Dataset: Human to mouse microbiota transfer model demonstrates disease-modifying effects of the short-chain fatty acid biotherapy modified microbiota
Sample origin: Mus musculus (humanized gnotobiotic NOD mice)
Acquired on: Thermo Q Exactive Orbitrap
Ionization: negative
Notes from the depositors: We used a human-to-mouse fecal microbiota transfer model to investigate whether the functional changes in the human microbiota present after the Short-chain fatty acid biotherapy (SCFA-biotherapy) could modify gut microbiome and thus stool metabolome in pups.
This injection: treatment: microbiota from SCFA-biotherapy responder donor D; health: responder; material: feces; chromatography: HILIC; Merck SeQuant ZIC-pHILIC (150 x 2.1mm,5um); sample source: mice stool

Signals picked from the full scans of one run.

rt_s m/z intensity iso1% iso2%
516 282.146 3.9e5 - -
516 336.168 3.3e5 - -
516 169.098 2.9e5 - -
516 215.066 2.7e5 - -
516 262.120 5.8e5 - -
516 290.067 4.9e5 - -
516 375.131 4.4e5 - -
516 355.149 3.7e5 - -
516 326.088 3.3e5 - -
516 226.108 2.9e5 - -
516 288.055 2.9e5 - -
516 680.849 2.5e5 - -
517 299.125 7.9e5 - -
518 243.043 1.3e6 - -
518 269.078 3.1e5 - -
518 249.062 3.0e5 - -
518 739.496 2.9e5 - -
519 163.040 7.7e5 - -
519 617.263 5.9e5 - -
519 308.126 4.6e5 - -
519 116.050 4.1e5 - -
519 139.051 3.0e5 - -
519 235.119 2.7e5 - -
519 246.045 2.7e5 - -
520 156.067 1.3e6 - -
520 198.041 8.0e5 - -
520 156.030 6.4e5 - -
520 212.104 4.7e5 - -
520 131.035 3.5e5 - -
520 238.036 3.2e5 - -
520 486.209 3.1e5 - -
520 285.133 3.0e5 - -
520 292.049 2.7e5 - -
520 350.089 2.6e5 - -
520 231.032 2.6e5 - -
521 128.035 1.5e6 - -
521 287.093 1.3e6 - -
521 247.039 4.7e5 - -
521 220.119 4.4e5 - -
521 134.047 4.1e5 - -
521 313.092 3.8e5 - -
521 338.124 3.7e5 - -
521 292.082 2.8e5 - -
521 103.004 2.8e5 - -
521 357.167 2.6e5 - -
522 139.040 1.3e6 - -
522 179.083 8.0e5 - -
522 162.077 6.8e5 - -
522 156.078 5.6e5 - -
522 273.110 4.1e5 - -
522 309.146 3.2e5 - -
522 140.035 3.1e5 - -
522 414.140 2.9e5 - -
523 125.024 1.5e6 - -
523 191.002 1.5e6 - -
523 219.107 1.3e6 - -
523 298.093 8.8e5 - -
523 383.127 8.6e5 - -
523 315.066 7.9e5 - -
523 157.051 6.8e5 - -
523 288.082 3.6e5 - -
523 227.093 3.1e5 - -
523 117.019 3.1e5 - -
523 327.071 3.1e5 - -
523 617.764 3.0e5 - -
524 202.108 2.5e6 - -
524 149.072 8.7e5 - -
524 191.060 4.3e5 - -
524 350.146 3.3e5 - -
524 371.266 3.2e5 - -
524 353.135 2.7e5 - -
524 221.056 2.7e5 - -
524 195.114 2.7e5 - -
525 221.093 7.2e5 - -
525 261.062 6.6e5 - -
525 328.070 3.6e5 - -
525 225.113 2.9e5 - -
525 303.145 2.8e5 - -
526 345.178 8.0e5 - -
526 197.056 5.6e5 - -
526 384.130 3.8e5 - -
526 278.102 3.5e5 - -
526 171.078 3.1e5 - -
526 182.082 3.0e5 - -
526 206.046 2.3e6 16 -
526 217.083 6.4e5 - -
526 421.161 3.5e5 - -
527 276.110 9.0e5 - -
527 204.033 3.4e5 - -
527 160.040 2.8e5 - -
528 87.009 2.2e6 - -
528 175.025 1.7e6 - -
528 242.067 1.4e6 - -
528 850.420 6.5e5 - -
528 398.168 6.0e5 - -
528 153.039 4.1e5 - -
529 181.018 9.9e5 - -
529 162.056 8.3e5 - -
529 215.129 4.8e5 - -
529 654.299 4.7e5 56 -
529 161.022 3.2e5 - -
529 177.067 2.6e5 - -
530 296.077 5.7e5 - -
530 179.018 2.9e5 - -
531 205.017 7.9e5 - -
531 331.102 6.8e5 - -
532 157.014 2.2e6 - -
532 202.029 9.1e5 - -
532 160.007 7.8e5 - -
532 850.921 5.7e5 - -
532 213.124 3.1e5 - -
532 182.997 3.1e5 - -
532 317.197 2.8e5 - -
532 227.104 2.8e5 - -
533 221.066 2.4e6 - -
533 113.024 2.2e6 - -
533 219.051 1.1e6 - -
533 358.113 6.0e5 - -
533 428.587 4.9e5 - -
533 170.082 4.4e5 - -
533 857.176 4.2e5 - -
534 165.031 6.5e5 - -
534 355.149 4.4e5 - -
534 368.099 3.6e5 - -
534 401.107 3.6e5 - -
534 345.131 3.2e5 - -
534 378.166 3.0e5 - -
534 304.082 2.9e5 - -
534 207.066 2.8e5 - -
535 188.056 1.5e6 - -
535 117.056 5.3e5 - -
535 339.131 2.6e5 - -
536 255.099 1.6e6 - -
536 302.124 3.2e5 - -
536 383.193 2.8e5 - -
537 281.066 8.9e5 - -
537 346.114 4.4e5 - -
537 443.090 3.2e5 - -
537 414.087 2.6e5 - -
537 166.054 9.4e5 - -
537 428.085 8.4e5 - -
537 198.023 3.5e5 - -
537 260.023 2.8e5 - -
537 465.152 2.8e5 - -
537 398.141 2.7e5 - -
537 227.012 2.6e5 - -
537 413.161 2.6e5 - -
538 185.045 2.2e6 - -
538 145.066 9.4e5 - -
538 298.106 7.0e5 - -
538 193.017 6.9e5 - -
538 109.029 6.8e5 - -
538 447.092 4.2e5 - -
538 308.078 2.9e5 - -
538 292.083 2.8e5 - -
538 316.083 2.7e5 - -
538 235.119 2.7e5 - -
539 233.066 2.2e6 - -
539 289.093 1.9e6 - -
539 264.018 4.0e5 - -
539 339.132 3.5e5 - -
539 334.141 2.6e5 - -
540 183.066 2.2e6 - -
540 229.036 1.3e6 - -
540 243.087 1.1e6 - -
540 557.141 4.7e5 - -
540 177.077 4.1e5 - -
540 144.030 3.5e5 - -
540 414.141 2.6e5 - -
541 226.011 1.4e6 - -
541 227.003 8.8e5 - -
541 443.125 5.5e5 - -
541 437.155 4.0e5 - -
541 242.013 3.8e5 - -
541 563.140 3.7e5 - -
541 130.051 3.7e5 - -
541 314.100 3.4e5 - -
541 851.420 3.1e5 - -
541 329.087 2.9e5 - -
541 335.123 2.8e5 - -
541 381.166 2.6e5 - -
542 147.066 2.9e6 - -
542 232.028 5.6e5 - -
542 228.135 3.9e5 - -
542 240.099 3.0e5 - -
542 197.082 3.0e5 - -
542 254.115 2.9e5 - -
543 142.051 1.0e6 - -
543 322.092 6.1e5 36 -
543 374.156 4.2e5 - -
543 186.041 3.2e5 - -
543 377.103 3.0e5 - -
543 243.018 2.7e5 - -
544 177.040 2.7e6 - -
544 382.162 1.2e6 19 -
544 129.019 1.1e6 - -
544 267.110 1.0e6 - -
544 229.098 8.2e5 - -
544 209.082 7.5e5 - -
544 184.044 6.9e5 - -
